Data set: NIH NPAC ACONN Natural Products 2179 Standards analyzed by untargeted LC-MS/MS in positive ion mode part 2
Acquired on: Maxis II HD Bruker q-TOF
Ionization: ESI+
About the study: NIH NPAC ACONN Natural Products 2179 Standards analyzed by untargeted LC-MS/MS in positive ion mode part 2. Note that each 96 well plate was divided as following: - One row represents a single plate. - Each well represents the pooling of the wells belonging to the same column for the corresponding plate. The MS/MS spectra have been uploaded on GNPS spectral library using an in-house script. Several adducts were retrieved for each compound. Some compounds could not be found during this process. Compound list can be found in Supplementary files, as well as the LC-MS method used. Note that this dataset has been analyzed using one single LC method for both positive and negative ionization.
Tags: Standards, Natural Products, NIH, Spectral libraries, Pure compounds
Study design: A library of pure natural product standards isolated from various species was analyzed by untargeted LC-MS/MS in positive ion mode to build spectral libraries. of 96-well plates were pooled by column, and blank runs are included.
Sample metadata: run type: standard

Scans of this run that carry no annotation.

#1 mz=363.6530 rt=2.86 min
mz,intensity
130.0656,100
333.6511,71
325.1531,20
334.1532,19
303.1082,16
170.0623,14
131.0689,12
175.0027,11
219.0104,9
311.1464,7
228.0992,6
235.0037,6
171.0615,5
325.6517,5
324.8438,5
357.1126,5
138.9799,4
262.1129,4
276.1060,4
248.1209,4
304.1085,4
156.9909,4

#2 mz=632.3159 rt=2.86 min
mz,intensity
632.3198,100
604.3345,19
377.1987,8
448.2318,6
418.2444,6
505.2596,5
154.9845,5
605.3409,5
605.2884,4
507.2724,3
494.9924,3
460.2704,3
614.2999,3
418.1987,3
441.2024,3
273.1721,3
136.9758,3
586.3030,2
161.1400,2
279.0397,2
477.2421,2
380.1367,2

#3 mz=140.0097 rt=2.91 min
mz,intensity
99.0037,100
97.0086,62
80.9919,34
101.9945,30
119.0139,29
115.0195,28
78.9967,25
120.9810,22
79.9840,19
120.9985,14
96.0046,12
131.9545,11
124.9648,10
129.9646,10
128.9418,9
123.9781,9
88.9961,8
108.9169,7
90.9812,7
108.9685,7

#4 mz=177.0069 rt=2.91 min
mz,intensity
95.0092,100
104.0141,60
86.0030,29
116.0068,21
96.0062,20
105.0127,18
117.0037,14
97.0037,10
86.9982,10
146.0068,9
108.9933,9
125.0111,8
118.0005,8
87.9960,5
126.0083,5
147.0050,5
76.9984,5

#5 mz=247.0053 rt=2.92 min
mz,intensity
159.0075,100
186.9276,73
187.0018,61
171.9045,41
168.9189,40
143.0130,37
153.8952,34
168.9910,30
143.9822,30
140.9954,25
90.9036,22
189.9153,22
126.9262,19
108.9118,13
125.0034,13
171.9774,5
125.9702,4
161.9962,4
153.9626,4

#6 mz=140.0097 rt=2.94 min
mz,intensity
97.0080,100
99.0015,78
78.9972,22
107.0102,19
97.9959,16
127.9524,15
140.0131,14
102.8587,12
120.9882,11
110.9860,9
125.9601,8
130.0905,8
101.0085,7
106.9567,6
129.9667,6
105.9665,6
108.9973,5
124.9635,4

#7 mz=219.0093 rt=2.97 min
mz,intensity
159.0064,100
143.9825,32
219.0100,13
125.9743,9
158.9517,8
140.9955,8
161.0007,6
97.0065,6
201.0011,5
145.9886,5
158.9702,5
142.9864,5
122.9864,4
141.9859,4

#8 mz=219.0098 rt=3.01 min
mz,intensity
159.0069,100
143.9843,51
140.9969,25
99.0052,17
219.0093,17
139.0033,10
145.9836,9
162.9691,8
158.9514,7
179.0180,6
201.0014,6
143.0184,5
91.0234,5
107.9948,5
96.0179,5
168.9490,5
110.9325,4
125.9747,4
71.9901,4

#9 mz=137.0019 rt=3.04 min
mz,intensity
95.9978,100
95.0092,86
86.9926,51
104.0139,44
77.9878,18
86.0010,15
116.0106,8
97.0074,8
105.0133,7
71.0097,6
86.9613,6
80.9919,5
76.9972,5
120.0237,4
80.0152,4

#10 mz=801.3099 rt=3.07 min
mz,intensity
723.3032,100
723.8065,81
335.0290,64
279.0378,53
395.0497,48
724.3029,30
377.0403,25
85.0281,21
657.2819,21
413.0618,19
115.0397,18
129.0545,16
261.0328,13
97.0283,13
219.0185,13
133.0504,12
189.0069,12
189.0767,12
111.0433,12
201.0085,10
353.0401,10
83.0494,9

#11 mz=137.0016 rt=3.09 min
mz,intensity
95.9986,100
95.0085,96
104.0136,66
86.9926,61
86.0027,19
77.9866,13
116.0069,12
125.0112,11
102.9522,7
118.9490,7
76.9957,5
71.0061,5

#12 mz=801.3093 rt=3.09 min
mz,intensity
723.3064,100
335.0297,68
723.8090,62
279.0423,54
395.0528,27
724.3065,23
377.0422,22
657.2894,17
307.0331,16
115.0393,14
133.0499,13
97.0308,13
413.0594,12
111.0430,12
129.0559,10
657.7813,10
261.0273,10
147.0634,10
301.0280,10
297.0521,10
353.0384,10
319.0871,9

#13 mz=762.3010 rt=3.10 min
mz,intensity
335.0346,100
723.3048,92
279.0382,92
723.7939,80
395.0535,61
189.0080,60
724.3220,54
305.0575,47
85.0220,34
396.0545,31
203.0217,29
219.0198,28
278.8726,28
317.1264,27
724.2819,27
135.0039,27
307.0291,26
115.0388,25
289.0024,25
109.1062,24
287.0415,24
657.7711,24

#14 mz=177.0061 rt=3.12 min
mz,intensity
95.0087,100
104.0142,54
86.0023,35
96.0054,34
116.0058,28
117.0035,18
125.0117,15
86.9939,15
105.0121,13
126.0080,11
87.9973,10
76.9964,7
107.0013,7
118.0016,7
108.9950,6
147.0032,6
77.9912,4

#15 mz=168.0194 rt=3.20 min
mz,intensity
108.0171,100
100.0017,88
101.9973,84
138.0182,56
109.0054,41
110.0108,26
92.9904,24
111.0057,21
99.0099,21
101.0067,19
138.9917,18
100.9911,13
129.0163,13
88.9663,11
102.9728,11
152.0003,10
116.9113,9
119.0106,7
91.9861,6
121.0158,6
158.9384,6
139.9946,6

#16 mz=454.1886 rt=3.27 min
mz,intensity
134.9797,100
152.9907,68
359.2241,40
261.1087,38
385.1807,34
277.1185,33
249.1145,28
196.1071,25
385.6870,24
217.1568,20
321.1473,20
371.1539,20
275.1147,20
207.0887,19
73.0283,19
368.7360,19
395.2318,18
95.0466,18
250.1322,17
171.0013,17
232.1194,17
315.1777,16

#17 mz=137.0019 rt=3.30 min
mz,intensity
95.9991,100
86.9922,89
95.0102,73
104.0146,32
86.0031,28
77.9889,22
116.0059,12
97.0006,11
76.9973,11
125.0107,11
102.9529,8
92.8948,8
74.9748,4

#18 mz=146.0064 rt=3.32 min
mz,intensity
95.0099,100
90.9493,94
104.0145,58
95.9988,56
134.9199,40
86.9924,36
86.0045,33
85.9926,25
76.9963,24
125.0101,23
108.0577,23
106.9797,19
87.9057,18
116.9118,17
104.9625,14
116.0060,14
124.9339,11
135.9277,11

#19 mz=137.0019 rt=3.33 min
mz,intensity
95.0081,100
86.9918,74
104.0146,69
95.9968,68
86.0044,36
77.9884,28
116.0061,23
96.9993,16
107.9903,8
102.9536,7
76.9963,7
87.9957,6
88.9371,6
125.0001,6
106.9989,5
108.0122,5
85.9477,5
116.9940,5
95.0476,4
98.9839,4

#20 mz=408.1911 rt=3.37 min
mz,intensity
378.1920,100
369.1844,90
195.0014,66
176.9887,50
98.9751,45
369.6889,27
116.9877,26
378.6926,22
237.0117,21
133.1025,19
213.0096,19
119.0861,16
107.0867,14
233.1583,12
187.1472,12
147.1177,11
134.9926,11
379.1938,11
93.0709,9
121.1005,8
145.1037,8
153.0086,8

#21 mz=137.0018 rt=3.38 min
mz,intensity
95.0079,100
95.9987,61
86.9933,45
116.0063,35
104.0155,22
77.9882,18
86.0056,12
97.0034,8
78.9896,6
76.9965,5
87.9293,5

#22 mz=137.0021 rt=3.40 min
mz,intensity
95.0083,100
95.9979,99
86.9925,68
104.0148,53
86.0009,33
77.9880,31
116.0058,27
125.0112,18
76.9953,14
99.0057,12
78.0161,9
87.9291,9
117.0011,7
120.9659,5
96.9952,5
118.9957,5
94.9106,5
69.9880,5
132.0287,4
72.9643,4

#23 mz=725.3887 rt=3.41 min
mz,intensity
471.3497,100
472.3555,30
407.3324,29
453.3384,26
219.1750,20
201.1634,17
191.1801,17
189.1630,15
187.1479,15
121.1022,13
177.1620,13
141.0191,10
163.1477,10
175.1486,10
409.3502,10
173.1328,9
133.1014,9
435.3257,8
147.1187,7
454.3421,7
215.1827,6
408.3387,6

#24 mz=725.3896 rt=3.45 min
mz,intensity
453.3401,100
189.1647,88
407.3319,86
435.3266,77
201.1638,74
205.1569,49
187.1479,45
175.1496,45
145.1034,36
409.3473,33
177.1640,33
119.0877,32
107.0855,32
408.3340,30
471.3477,29
436.3297,29
79.0213,29
123.1162,29
215.1792,27
203.1790,25
173.1318,22
121.1019,22

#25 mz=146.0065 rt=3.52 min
mz,intensity
86.0033,100
95.0088,58
86.9930,55
104.0139,55
108.9592,25
118.9150,21
78.9931,18
116.9067,18
95.9978,17
116.9746,14
134.9178,14
72.9374,12
116.0036,12
117.9988,12
87.9991,11
133.9180,10
90.9484,5

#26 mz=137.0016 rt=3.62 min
mz,intensity
86.9936,100
95.0084,90
95.9985,82
86.0027,40
116.0061,34
104.0140,32
87.9281,16
87.9966,14
99.0007,12
76.9981,12
96.9995,11
77.9879,11
107.0019,10
116.9968,8
92.9756,5
104.0761,5
78.9914,4
95.0682,4

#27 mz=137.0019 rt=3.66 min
mz,intensity
86.9930,100
95.0091,99
95.9991,82
104.0153,55
86.0040,47
77.9876,33
97.0004,15
87.9979,13
105.0098,11
80.0123,11
116.0047,10
76.9983,8
125.0097,8
87.9317,8
118.9505,7
103.9944,7
106.9930,6
106.0008,6
79.0201,4
118.9910,4
95.8964,4

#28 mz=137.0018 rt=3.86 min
mz,intensity
95.0095,100
95.9981,66
86.9933,53
104.0140,51
86.0006,28
77.9875,20
116.0069,20
76.9996,9
95.0502,9
106.0151,6
80.0323,6
120.9430,5
86.9727,5
120.9880,5
116.9933,5

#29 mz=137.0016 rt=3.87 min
mz,intensity
95.9987,100
86.9919,82
95.0091,65
104.0144,45
86.0034,42
97.0027,11
116.0052,8
87.9983,6
85.8696,5
92.9059,5
77.9833,5
86.8787,5
122.0591,4
89.9984,4

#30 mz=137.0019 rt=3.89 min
mz,intensity
95.0106,100
86.9926,89
95.9990,45
104.0133,31
86.0006,22
77.9861,21
97.0002,12
125.0093,9
116.0057,8
87.9242,7
99.0061,5
89.9229,4

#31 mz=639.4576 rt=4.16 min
mz,intensity
343.2252,100
319.2247,42
344.2296,20
320.2327,7

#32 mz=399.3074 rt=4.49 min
mz,intensity
399.3112,100
311.3007,3
291.0977,2
354.8348,2
140.0354,1
95.0501,1
357.0861,1
131.9827,1
287.1666,1
156.9475,1
252.1632,1
169.0308,1
291.8287,1
288.1742,1

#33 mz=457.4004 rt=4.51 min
mz,intensity
240.2325,100
457.4015,62
240.2035,18
241.2354,15
128.0699,15
345.2766,10
110.0599,8
309.2552,4
183.1725,4
129.0777,4

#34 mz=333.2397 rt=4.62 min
mz,intensity
333.2437,100
91.0543,33
116.9880,12
105.0694,11
256.2707,9
118.9027,8
120.0885,8
221.0410,8
227.8457,7
151.0007,7
174.9551,6
154.9459,6
269.8760,4

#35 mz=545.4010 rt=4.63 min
mz,intensity
545.4051,100
119.0822,6
510.4533,2
382.1440,2
121.0661,2
123.0978,2
93.0714,2
228.1987,2
528.5059,2
389.7744,1
133.0994,1
528.4616,1
300.0330,1
185.0840,1
183.0693,1
238.0729,1
95.0867,1
201.1676,1
349.1815,1
386.3381,1
511.4694,1
123.1203,1

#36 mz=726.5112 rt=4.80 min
mz,intensity
564.4633,100
546.4523,85
282.3150,74
298.3111,57
726.5218,46
144.0644,34
565.4625,28
368.3160,24
547.4566,24
708.5132,21
85.0258,12
280.3013,11
322.3128,11
324.3303,9
564.3857,9
283.3147,8
299.3144,8
539.3577,7
709.5107,6
159.1063,6
231.1371,6
86.0597,5

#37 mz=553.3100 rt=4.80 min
mz,intensity
251.0470,100
363.1731,89
419.2367,75
307.1107,43
475.3051,26
420.2411,13
364.1743,12
308.1133,10
252.0523,8
79.0215,6
147.1130,6
223.0648,4
355.0680,4
299.0672,4
225.0414,4

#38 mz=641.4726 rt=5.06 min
mz,intensity
641.4780,100
319.2256,16
320.2237,2
475.1970,1

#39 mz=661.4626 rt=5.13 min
mz,intensity
661.4688,100
365.2295,24
319.2260,5
367.2358,2
366.2385,2
210.0843,1
279.2323,1
320.2308,1
305.2446,1
97.1013,1

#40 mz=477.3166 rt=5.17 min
mz,intensity
477.3210,100
365.1942,13
366.1974,3
253.0656,3
177.9187,2
381.1361,2
419.2550,2
364.8474,2
338.3217,2
392.1527,1
148.1288,1
416.3547,1
455.9739,1
213.1297,1
420.1761,1
261.9703,1
311.2933,1
159.1204,1
125.0585,1
127.8502,1
189.1616,1
329.2488,1

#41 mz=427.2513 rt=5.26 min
mz,intensity
427.2508,100
213.0094,33
214.9859,28
198.9884,22
197.0120,19
229.0001,18
247.0138,16
281.0665,14
194.9960,14
232.9998,13
178.9966,13
216.9913,12
201.0063,11
231.0154,10
176.9879,10
199.0159,10
265.0770,10
261.0803,9
230.9863,9
242.8516,8
295.0848,7
233.9964,7

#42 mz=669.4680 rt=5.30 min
mz,intensity
669.4736,100
319.2255,20
320.2267,3
373.2350,2

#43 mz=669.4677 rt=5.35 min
mz,intensity
669.4739,100
319.2244,27
320.2275,3
373.2363,2

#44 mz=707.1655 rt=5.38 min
mz,intensity
707.1733,100
341.2036,10
299.0586,4
226.0417,3
279.2319,3
342.2104,3
371.1513,3
372.1768,3
358.0670,3
343.2095,2
225.0597,2
93.0513,2
342.2389,2
349.2141,2
169.0556,2
505.1139,2
198.9776,2
285.0476,2
109.0695,2
167.0717,2
286.9961,1
365.2079,1

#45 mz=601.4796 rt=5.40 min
mz,intensity
183.1393,100
279.2318,67
109.1014,49
121.1004,49
95.0859,35
305.2502,32
297.2453,30
251.2403,30
287.2367,29
119.0854,26
177.1255,19
141.1272,19
191.1418,17
209.1546,17
163.1490,17
189.1672,16
123.1173,16
135.1176,13
149.1309,13
169.1612,12
193.1572,11
175.1497,11

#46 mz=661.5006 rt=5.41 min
mz,intensity
183.1395,100
279.2335,97
297.2437,86
251.2374,77
109.1011,60
184.1440,41
121.1011,35
141.1237,31
135.1171,29
287.2328,22
280.2342,22
189.1647,21
93.0726,20
601.4759,18
159.1153,18
169.1258,18
169.1600,18
127.1096,17
71.0852,16
298.2434,15
252.2499,14
191.1439,14

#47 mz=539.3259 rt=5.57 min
mz,intensity
497.2802,100
539.3315,62
498.2811,25
499.2775,23
441.2221,14
282.2811,6
371.1585,6

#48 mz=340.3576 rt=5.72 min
mz,intensity
340.3579,100
102.0930,11
284.0306,4
116.9897,3
87.0548,2
175.9127,2
116.1044,2
222.1216,2
124.0775,2
280.8780,2
313.1049,2
98.1063,2
74.0530,2
299.0223,2
88.0751,1

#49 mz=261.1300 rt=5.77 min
mz,intensity
261.1310,100
228.8941,13
220.8687,10
170.9953,8
154.9484,7
129.9955,6
158.0701,6
220.1776,6
176.0005,5
122.0694,4
190.9275,4
210.8854,4
116.9718,4
158.9687,4
102.9384,4
233.0004,4
132.9719,4
189.0069,4
120.0455,4
202.1240,4
238.8856,4
161.0920,3

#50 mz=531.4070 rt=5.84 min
mz,intensity
104.9998,100
345.2121,27
77.0050,22
71.0837,15
123.0092,15
85.1014,8
106.0001,7
273.1950,7
184.8857,7
280.2040,6
106.9970,5
89.0056,5
73.0253,5
158.9659,4
291.1952,4
104.9660,4

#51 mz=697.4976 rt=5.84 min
mz,intensity
697.5042,100
333.2417,28
334.2401,3
637.4848,2
327.2510,2
215.1502,1

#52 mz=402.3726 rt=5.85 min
mz,intensity
402.3752,100
150.0918,35
132.0798,31
133.0805,13
91.0571,3
150.0526,3
105.0712,3
316.0767,2
132.0595,2
147.9178,2
135.1155,2
310.8173,2
316.1356,2
239.0460,2
260.1004,2
369.2310,2
145.1004,2
329.9631,2
284.2663,1

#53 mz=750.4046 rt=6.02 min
mz,intensity
709.3845,100
710.3896,35
711.3851,32
693.3511,15
694.3604,6
695.3534,5

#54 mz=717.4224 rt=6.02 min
mz,intensity
497.2825,100
717.4279,55
498.2870,25
151.1115,11
441.2135,7
193.1606,5

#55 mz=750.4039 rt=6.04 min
mz,intensity
709.3847,100
710.3868,38
711.3853,32
693.3515,14
694.3588,6
695.3501,5
712.3854,5
387.2099,5
331.1457,4

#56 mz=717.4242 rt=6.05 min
mz,intensity
497.2827,100
717.4306,36
498.2866,22
151.1126,12
193.1574,12
441.2208,6
228.1483,5
137.0951,5

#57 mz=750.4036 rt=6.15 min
mz,intensity
709.3826,100
710.3902,36
711.3845,31
693.3535,13
694.3542,5
695.3532,5
712.3816,4
387.2110,4
487.1870,4

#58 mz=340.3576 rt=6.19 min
mz,intensity
340.3615,100
266.1918,8
95.0843,7
168.9658,6
186.1843,6
165.0486,5
197.0501,5
324.9985,5
279.9185,5
97.1015,5
184.8922,3
320.3275,3
160.0040,3
322.3543,2

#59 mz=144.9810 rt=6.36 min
mz,intensity
121.9660,100
131.9638,20
98.9489,11
103.9554,8

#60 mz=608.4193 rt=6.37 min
mz,intensity
608.4244,100
89.0643,3
200.9524,3
552.3497,3
175.9843,3
333.1739,3
279.2302,3
346.8639,2
267.1015,2
107.9607,2
267.1452,2
140.0558,2
288.9413,2
317.8011,2
357.2071,2
268.9409,2
163.0157,2
310.3018,2
320.2197,2
90.9848,2
489.7880,2
218.9238,2

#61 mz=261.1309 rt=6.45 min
mz,intensity
261.1329,100
116.9750,11
194.0132,5
247.8595,4
115.9658,4
220.8904,4
189.0947,4
182.9462,3
238.8659,3
152.9583,3
166.9386,3
161.0968,3
147.9587,3
139.9237,3
170.9964,3
228.8918,3
162.9818,3
107.9494,3
179.0071,3
124.9323,2
248.0416,2
251.9079,2

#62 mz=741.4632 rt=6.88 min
mz,intensity
663.4581,100
495.2689,92
607.3946,62
439.2046,49
551.3325,47
664.4603,33
383.1415,32
496.2711,22
608.3984,21
327.0790,14
552.3392,11
440.2055,11
251.0444,6
665.4642,5
685.4377,5
384.1451,5
307.1089,4

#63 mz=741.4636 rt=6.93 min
mz,intensity
495.2661,100
663.4581,93
607.3942,61
439.2057,54
551.3298,45
383.1414,44
664.4622,37
496.2683,27
327.0785,23
608.3958,19
552.3359,11
685.4408,11
440.2030,10
384.1469,9
665.4652,7
147.1167,7
251.0489,5
307.1097,5
497.2810,5
363.1708,4
